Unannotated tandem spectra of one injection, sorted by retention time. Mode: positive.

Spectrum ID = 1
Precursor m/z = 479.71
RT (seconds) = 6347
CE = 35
    {192.34, 2}
    {331.21, 2}
    {362.82, 1}
    {367.81, 5}
    {389.84, 100}
    {390.97, 2}
    {407.74, 8}
    {417.55, 2}
    {434.80, 37}
    {435.90, 18}
    {439.40, 3}
    {445.15, 2}
    {453.39, 2}

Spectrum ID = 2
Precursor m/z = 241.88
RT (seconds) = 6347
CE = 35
    {175.20, 4}
    {197.71, 6}
    {200.73, 4}
    {213.91, 100}
    {215.80, 1}
    {219.03, 3}
    {224.13, 3}
    {232.59, 1}
    {236.54, 4}

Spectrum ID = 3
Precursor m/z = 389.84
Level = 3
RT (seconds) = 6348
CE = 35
    {244.22, 6}
    {283.77, 100}
    {302.00, 62}
    {345.76, 86}
    {361.96, 7}
    {363.79, 41}

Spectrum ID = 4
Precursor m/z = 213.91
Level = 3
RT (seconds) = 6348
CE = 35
    {103.78, 14}
    {106.60, 23}
    {172.78, 84}
    {183.75, 4}
    {185.79, 14}
    {195.84, 100}

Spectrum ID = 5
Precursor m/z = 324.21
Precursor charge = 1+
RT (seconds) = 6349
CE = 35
    {191.91, 1}
    {211.98, 1}
    {213.65, 1}
    {268.22, 100}
    {283.25, 1}

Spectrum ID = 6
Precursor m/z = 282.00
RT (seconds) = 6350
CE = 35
    {161.72, 9}
    {174.04, 25}
    {181.88, 4}
    {199.91, 100}
    {206.04, 7}
    {220.05, 5}
    {236.02, 23}
    {246.06, 5}
    {251.92, 18}
    {259.20, 11}
    {266.35, 30}
    {267.38, 14}
    {272.96, 13}
    {274.69, 4}

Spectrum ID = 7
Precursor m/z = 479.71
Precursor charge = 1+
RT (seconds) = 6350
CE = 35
    {286.15, 4}
    {346.34, 4}
    {350.85, 9}
    {389.73, 100}
    {403.88, 5}
    {407.53, 13}
    {434.75, 57}
    {435.73, 43}
    {436.85, 6}
    {438.03, 5}
    {450.38, 14}
    {451.89, 8}
    {475.09, 6}
    {479.91, 14}

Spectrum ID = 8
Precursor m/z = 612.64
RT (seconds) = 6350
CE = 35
    {229.11, 84}
    {409.38, 25}
    {508.11, 100}
    {524.03, 9}
    {571.86, 19}
    {589.03, 48}

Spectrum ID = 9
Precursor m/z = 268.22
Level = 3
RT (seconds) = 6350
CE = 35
    {166.06, 2}
    {212.14, 100}
    {252.23, 4}

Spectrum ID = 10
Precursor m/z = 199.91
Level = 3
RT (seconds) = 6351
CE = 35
    {125.85, 11}
    {153.80, 39}
    {181.99, 100}

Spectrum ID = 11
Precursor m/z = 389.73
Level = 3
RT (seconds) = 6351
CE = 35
    {283.70, 81}
    {301.87, 10}
    {345.89, 100}
    {346.65, 24}
    {363.72, 7}

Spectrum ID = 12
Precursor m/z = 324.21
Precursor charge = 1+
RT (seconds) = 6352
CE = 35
    {212.00, 2}
    {261.30, 1}
    {268.24, 100}
    {277.79, 1}
    {296.08, 1}
    {306.02, 1}
    {309.26, 1}
    {315.00, 1}
    {318.34, 3}

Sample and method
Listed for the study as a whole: food metagenome, blank sample
Acquired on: LTQ-FT (Thermo Fisher Scientific)
Run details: organism: food metagenome; food: Pork hum
Study: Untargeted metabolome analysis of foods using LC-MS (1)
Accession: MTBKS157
